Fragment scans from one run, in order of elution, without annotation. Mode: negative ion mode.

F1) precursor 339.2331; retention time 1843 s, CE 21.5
```
mz 339.2330 i 100.0
mz 163.1114 i 3.5
```

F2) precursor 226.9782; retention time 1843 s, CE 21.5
```
mz 112.9842 i 100.0
mz 68.9942 i 7.6
```

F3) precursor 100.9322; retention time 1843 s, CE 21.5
```
mz 100.9320 i 100.0
mz 59.9228 i 2.0
mz 57.0328 i 2.4
```

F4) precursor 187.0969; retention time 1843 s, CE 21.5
```
mz 187.0970 i 100.0
mz 175.9410 i 2.5
mz 169.0503 i 2.1
mz 159.8927 i 21.2
mz 158.8919 i 20.2
mz 143.8978 i 12.9
mz 142.8970 i 10.6
mz 126.0989 i 3.2
mz 125.0959 i 51.0
mz 125.0601 i 2.7
mz 116.9273 i 4.4
mz 115.9189 i 9.7
mz 112.9842 i 3.7
mz 99.9244 i 6.0
```

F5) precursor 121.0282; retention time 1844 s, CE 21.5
```
mz 121.0282 i 100.0
mz 114.0438 i 2.5
mz 94.0283 i 3.3
mz 88.9641 i 2.2
mz 61.9868 i 2.7
```

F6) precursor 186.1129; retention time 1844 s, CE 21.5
```
mz 186.1127 i 100.0
mz 169.0865 i 2.7
mz 158.8922 i 14.7
mz 148.8646 i 4.1
mz 143.0698 i 3.4
mz 142.8971 i 9.5
mz 142.0937 i 2.7
mz 125.0959 i 55.1
mz 112.9841 i 4.7
mz 102.8529 i 2.2
mz 99.9244 i 4.1
```

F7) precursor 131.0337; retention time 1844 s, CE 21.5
```
mz 131.0338 i 36.2
mz 113.9250 i 36.6
mz 87.0436 i 100.0
mz 85.0645 i 33.6
mz 52.9999 i 17.3
```

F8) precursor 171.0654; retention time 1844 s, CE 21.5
```
mz 171.0661 i 51.9
mz 127.1111 i 8.3
mz 127.0752 i 80.2
mz 112.9843 i 100.0
mz 102.9554 i 7.0
mz 76.9560 i 55.1
mz 74.9603 i 38.8
mz 71.0920 i 15.6
mz 71.0887 i 17.1
mz 71.0840 i 16.3
mz 68.9942 i 17.3
mz 66.8987 i 7.5
```

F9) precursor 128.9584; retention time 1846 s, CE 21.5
```
mz 96.0591 i 24.2
mz 85.0278 i 100.0
mz 71.0919 i 61.2
mz 71.0886 i 77.3
mz 71.0835 i 58.6
mz 69.9889 i 27.2
mz 61.9869 i 40.4
```

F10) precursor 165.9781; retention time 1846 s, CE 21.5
```
mz 165.9781 i 100.0
mz 134.0055 i 1.0
mz 122.0316 i 0.5
mz 57.9742 i 0.5
```

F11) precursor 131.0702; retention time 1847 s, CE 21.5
```
mz 131.0699 i 64.6
mz 120.1271 i 13.3
mz 113.9250 i 38.0
mz 113.0227 i 12.2
mz 87.0436 i 100.0
mz 85.0644 i 41.0
mz 75.0302 i 12.6
mz 71.0916 i 30.9
mz 71.0883 i 32.9
mz 71.0831 i 31.2
mz 59.0123 i 17.1
```

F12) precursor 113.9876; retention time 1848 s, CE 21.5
```
mz 113.9877 i 17.6
mz 69.9976 i 88.0
mz 68.9943 i 100.0
mz 59.0486 i 6.0
```

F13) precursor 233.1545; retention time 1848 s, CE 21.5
```
mz 233.1553 i 100.0
mz 201.9405 i 10.1
mz 201.8651 i 2.8
mz 200.9393 i 11.2
mz 200.8651 i 4.8
mz 189.9409 i 1.1
mz 188.9424 i 11.2
mz 176.9418 i 2.5
mz 159.8931 i 3.8
mz 158.9315 i 1.6
mz 157.8842 i 2.2
mz 139.0428 i 1.2
mz 138.9987 i 27.4
mz 137.0024 i 1.2
mz 112.9840 i 8.2
mz 101.9321 i 1.5
mz 100.9245 i 1.4
```

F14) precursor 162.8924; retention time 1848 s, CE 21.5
```
mz 162.8926 i 100.0
mz 119.0489 i 5.0
mz 118.9913 i 7.2
mz 111.9957 i 1.8
mz 89.8854 i 1.9
```

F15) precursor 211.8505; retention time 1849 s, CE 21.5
```
mz 211.8489 i 14.5
mz 180.8584 i 50.4
mz 179.8584 i 100.0
```

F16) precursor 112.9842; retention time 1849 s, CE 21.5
```
mz 112.9842 i 9.3
mz 68.9942 i 100.0
```

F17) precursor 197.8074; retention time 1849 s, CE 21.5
```
mz 197.8073 i 100.0
mz 162.8381 i 26.1
mz 160.8411 i 10.0
mz 112.9843 i 2.9
mz 103.9751 i 3.9
```

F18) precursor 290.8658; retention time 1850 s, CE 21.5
```
mz 258.8758 i 100.0
mz 164.8881 i 10.7
```

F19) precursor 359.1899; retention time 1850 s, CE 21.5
```
mz 326.9960 i 19.0
mz 295.1809 i 51.6
mz 287.3422 i 17.0
mz 233.1653 i 100.0
mz 136.8249 i 16.5
mz 112.9843 i 43.1
mz 109.0033 i 17.4
```

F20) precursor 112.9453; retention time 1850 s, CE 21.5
```
mz 68.9942 i 100.0
```

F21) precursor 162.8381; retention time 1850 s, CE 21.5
```
mz 162.8382 i 100.0
mz 119.0493 i 4.8
mz 119.0128 i 2.4
mz 118.9918 i 9.3
mz 91.0210 i 2.3
```

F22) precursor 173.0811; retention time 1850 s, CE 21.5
```
mz 173.0811 i 100.0
mz 155.0704 i 3.6
mz 129.0907 i 5.5
mz 129.0544 i 3.3
mz 127.1114 i 5.3
mz 112.9844 i 13.7
mz 111.0802 i 40.3
mz 90.0175 i 2.7
mz 78.9529 i 5.4
mz 76.9574 i 3.5
mz 75.8943 i 2.4
mz 71.0666 i 8.9
mz 59.0122 i 9.9
mz 57.0330 i 4.0
mz 56.9221 i 2.6
```

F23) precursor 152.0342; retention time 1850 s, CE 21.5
```
mz 152.0343 i 100.0
mz 149.0090 i 2.2
mz 122.0359 i 4.9
mz 108.0441 i 3.2
mz 56.0297 i 1.9
```

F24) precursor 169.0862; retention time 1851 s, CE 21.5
```
mz 169.0855 i 51.6
mz 132.8661 i 6.7
mz 125.0959 i 100.0
mz 125.0593 i 13.3
mz 123.0805 i 9.7
mz 97.0643 i 21.1
mz 71.0921 i 14.2
mz 71.0888 i 15.9
mz 71.0846 i 15.5
mz 66.9788 i 6.5
```

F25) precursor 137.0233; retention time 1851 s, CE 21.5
```
mz 137.0232 i 93.8
mz 108.0201 i 15.5
mz 93.0441 i 20.4
mz 93.0332 i 100.0
mz 64.9016 i 4.6
```

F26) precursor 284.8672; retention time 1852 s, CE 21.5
```
mz 284.8654 i 4.8
mz 252.8770 i 100.0
mz 158.8895 i 10.7
mz 112.9841 i 6.4
```

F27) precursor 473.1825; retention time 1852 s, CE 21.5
```
mz 112.9843 i 100.0
mz 69.9616 i 17.1
mz 69.9573 i 21.3
mz 68.9943 i 4.5
```

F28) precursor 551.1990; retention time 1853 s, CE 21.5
```
mz 112.9842 i 100.0
mz 68.9943 i 10.4
```

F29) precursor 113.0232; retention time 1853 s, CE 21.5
```
mz 68.9943 i 100.0
```

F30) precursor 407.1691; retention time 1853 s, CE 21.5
```
mz 112.9842 i 100.0
mz 71.0132 i 14.6
mz 68.9942 i 7.4
```

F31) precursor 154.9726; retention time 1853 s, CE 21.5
```
mz 112.9843 i 100.0
mz 68.9942 i 19.2
mz 60.9856 i 25.3
mz 58.9900 i 11.9
```

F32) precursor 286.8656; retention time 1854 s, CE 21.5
```
mz 254.8753 i 100.0
mz 160.8879 i 8.7
mz 112.9841 i 8.8
```

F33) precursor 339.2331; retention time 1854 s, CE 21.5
```
mz 339.2330 i 100.0
mz 163.1114 i 4.0
```

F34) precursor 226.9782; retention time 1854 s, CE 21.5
```
mz 112.9842 i 100.0
mz 68.9943 i 7.2
```

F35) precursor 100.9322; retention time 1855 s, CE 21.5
```
mz 100.9321 i 100.0
mz 90.0309 i 2.3
```

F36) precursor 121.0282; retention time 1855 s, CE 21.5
```
mz 121.0281 i 100.0
mz 114.9947 i 2.2
mz 97.9718 i 2.4
mz 94.0285 i 4.0
```

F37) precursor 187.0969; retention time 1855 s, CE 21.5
```
mz 187.0970 i 100.0
mz 169.0860 i 3.2
mz 159.8931 i 26.4
mz 158.8921 i 17.0
mz 157.9306 i 2.9
mz 143.8975 i 14.7
mz 142.8970 i 12.1
mz 126.0989 i 2.7
mz 125.0960 i 46.3
mz 125.0592 i 3.9
mz 116.9275 i 2.3
mz 115.9191 i 6.3
mz 112.9838 i 2.6
mz 99.9243 i 10.0
mz 84.9376 i 2.2
mz 59.0123 i 4.0
```

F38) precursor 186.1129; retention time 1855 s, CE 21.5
```
mz 186.1127 i 100.0
mz 158.8918 i 15.4
mz 148.8641 i 2.5
mz 142.8971 i 7.8
mz 134.9039 i 2.2
mz 134.8707 i 2.3
mz 125.0960 i 52.9
mz 116.9278 i 3.0
mz 112.9841 i 4.2
mz 68.9400 i 41.7
mz 68.9358 i 14.4
```

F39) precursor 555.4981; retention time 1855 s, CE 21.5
```
mz 555.4976 i 100.0
mz 548.4271 i 1.7
mz 501.3785 i 1.6
mz 463.4523 i 6.9
mz 404.3927 i 1.9
mz 165.8389 i 1.6
mz 96.8894 i 1.5
mz 93.0168 i 1.8
mz 91.0204 i 4.4
mz 85.1079 i 1.4
```

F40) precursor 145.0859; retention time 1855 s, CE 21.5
```
mz 145.0858 i 22.1
mz 116.9271 i 4.8
mz 116.9193 i 9.6
mz 115.9194 i 100.0
mz 101.0594 i 27.1
mz 100.9322 i 37.1
mz 99.9246 i 6.1
mz 99.0802 i 15.3
mz 83.0487 i 21.3
mz 68.9836 i 8.2
mz 68.9794 i 59.0
```

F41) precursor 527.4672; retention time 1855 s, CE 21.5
```
mz 527.4666 i 100.0
mz 435.4216 i 4.5
mz 325.8405 i 1.6
mz 241.9129 i 7.4
mz 215.0112 i 1.4
mz 212.9102 i 5.4
mz 112.9842 i 4.4
mz 93.0169 i 1.3
mz 91.0207 i 2.1
```

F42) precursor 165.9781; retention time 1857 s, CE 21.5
```
mz 165.9781 i 100.0
mz 134.0057 i 0.8
mz 57.9743 i 0.7
```

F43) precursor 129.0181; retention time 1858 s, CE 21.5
```
mz 129.0178 i 62.5
mz 101.8967 i 23.6
mz 101.0229 i 53.1
mz 85.0280 i 100.0
mz 61.9869 i 31.3
```

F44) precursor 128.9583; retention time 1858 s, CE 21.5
```
mz 117.0579 i 16.5
mz 102.0976 i 15.1
mz 101.0231 i 23.2
mz 85.0280 i 54.2
mz 70.0968 i 44.8
mz 70.0926 i 100.0
mz 61.9868 i 16.0
```

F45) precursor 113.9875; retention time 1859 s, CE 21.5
```
mz 113.9876 i 17.3
mz 69.9976 i 92.3
mz 68.9942 i 100.0
mz 59.0487 i 6.5
```

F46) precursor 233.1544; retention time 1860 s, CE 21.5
```
mz 233.1552 i 100.0
mz 215.1543 i 1.5
mz 201.9403 i 11.1
mz 201.8642 i 2.8
mz 200.9395 i 10.1
mz 200.8656 i 3.7
mz 189.9408 i 1.4
mz 188.9427 i 8.1
mz 159.8927 i 3.7
mz 158.8932 i 1.3
mz 157.8838 i 2.1
mz 138.9988 i 29.9
mz 137.0030 i 1.5
mz 120.0805 i 1.4
mz 112.9843 i 10.9
mz 100.9243 i 2.4
mz 83.0489 i 1.4
mz 70.8775 i 4.7
```

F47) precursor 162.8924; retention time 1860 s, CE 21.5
```
mz 162.8926 i 100.0
mz 134.8874 i 1.5
mz 119.0491 i 5.5
mz 118.9914 i 7.4
mz 91.0211 i 2.2
mz 71.0125 i 1.4
```

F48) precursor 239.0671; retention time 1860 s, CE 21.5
```
mz 239.0675 i 100.0
mz 223.0278 i 15.2
mz 206.9422 i 28.5
mz 206.8783 i 3.6
mz 195.1385 i 27.8
mz 164.8945 i 8.6
mz 163.8863 i 8.1
mz 163.0317 i 3.3
mz 160.8413 i 8.2
mz 154.0632 i 4.4
mz 71.0927 i 3.8
mz 71.0896 i 6.4
mz 71.0853 i 10.0
mz 69.0490 i 2.9
mz 61.9969 i 3.0
```

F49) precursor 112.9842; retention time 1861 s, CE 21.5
```
mz 112.9842 i 8.9
mz 68.9942 i 100.0
```

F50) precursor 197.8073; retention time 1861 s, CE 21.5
```
mz 197.8074 i 100.0
mz 162.8381 i 27.1
mz 160.8411 i 9.4
mz 112.9843 i 3.0
mz 103.9751 i 4.3
```

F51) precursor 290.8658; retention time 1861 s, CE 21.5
```
mz 258.8757 i 100.0
mz 164.8882 i 11.2
```

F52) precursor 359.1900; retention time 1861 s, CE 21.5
```
mz 359.1869 i 20.8
mz 295.1815 i 43.3
mz 233.1655 i 100.0
mz 231.7975 i 19.5
mz 112.9842 i 46.3
mz 101.8825 i 18.1
```

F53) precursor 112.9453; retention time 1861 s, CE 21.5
```
mz 68.9942 i 100.0
```

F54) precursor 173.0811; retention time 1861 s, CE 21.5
```
mz 173.0810 i 100.0
mz 156.8939 i 5.1
mz 155.0704 i 3.2
mz 129.8776 i 5.4
mz 129.0907 i 5.3
mz 129.0540 i 3.1
mz 127.1111 i 6.7
mz 116.9275 i 3.5
mz 112.9844 i 15.1
mz 111.0802 i 42.8
mz 78.9529 i 7.6
mz 76.9573 i 3.4
mz 70.8775 i 15.9
mz 59.0123 i 11.7
mz 57.0332 i 4.5
```

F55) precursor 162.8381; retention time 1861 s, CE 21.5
```
mz 162.8382 i 100.0
mz 119.0491 i 6.9
mz 118.9916 i 7.9
mz 71.0696 i 5.8
mz 71.0655 i 4.2
mz 71.0125 i 1.6
```

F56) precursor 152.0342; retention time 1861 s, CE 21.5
```
mz 152.0342 i 100.0
mz 122.0361 i 4.2
mz 108.0440 i 3.0
mz 77.9767 i 2.1
mz 69.0308 i 12.0
mz 69.0266 i 37.7
mz 59.0188 i 1.9
```

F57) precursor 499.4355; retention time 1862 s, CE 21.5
```
mz 499.4345 i 100.0
mz 461.9114 i 2.2
mz 407.3894 i 6.8
mz 383.3323 i 2.5
mz 167.9009 i 2.2
mz 139.9053 i 2.0
mz 112.9840 i 8.9
mz 91.0204 i 2.5
mz 70.9749 i 12.0
```

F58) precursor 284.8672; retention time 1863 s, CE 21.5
```
mz 252.8769 i 100.0
mz 158.8891 i 10.0
mz 112.9842 i 5.8
```

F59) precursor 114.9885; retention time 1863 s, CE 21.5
```
mz 114.9886 i 10.2
mz 99.9242 i 30.6
mz 71.0484 i 4.1
mz 71.0122 i 10.1
mz 68.9943 i 100.0
mz 68.9028 i 97.8
```

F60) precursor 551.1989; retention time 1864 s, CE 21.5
```
mz 112.9842 i 100.0
mz 68.9942 i 9.7
```

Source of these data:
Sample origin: Solanum lycopersicum
MS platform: Thermo Q Exactive Plus Orbitrap
Material: roots
Strain: Moneymaker
Extract: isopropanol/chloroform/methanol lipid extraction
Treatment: hypoxia (48 h waterlogging)
Method: C30 reversed phase, negative mode
This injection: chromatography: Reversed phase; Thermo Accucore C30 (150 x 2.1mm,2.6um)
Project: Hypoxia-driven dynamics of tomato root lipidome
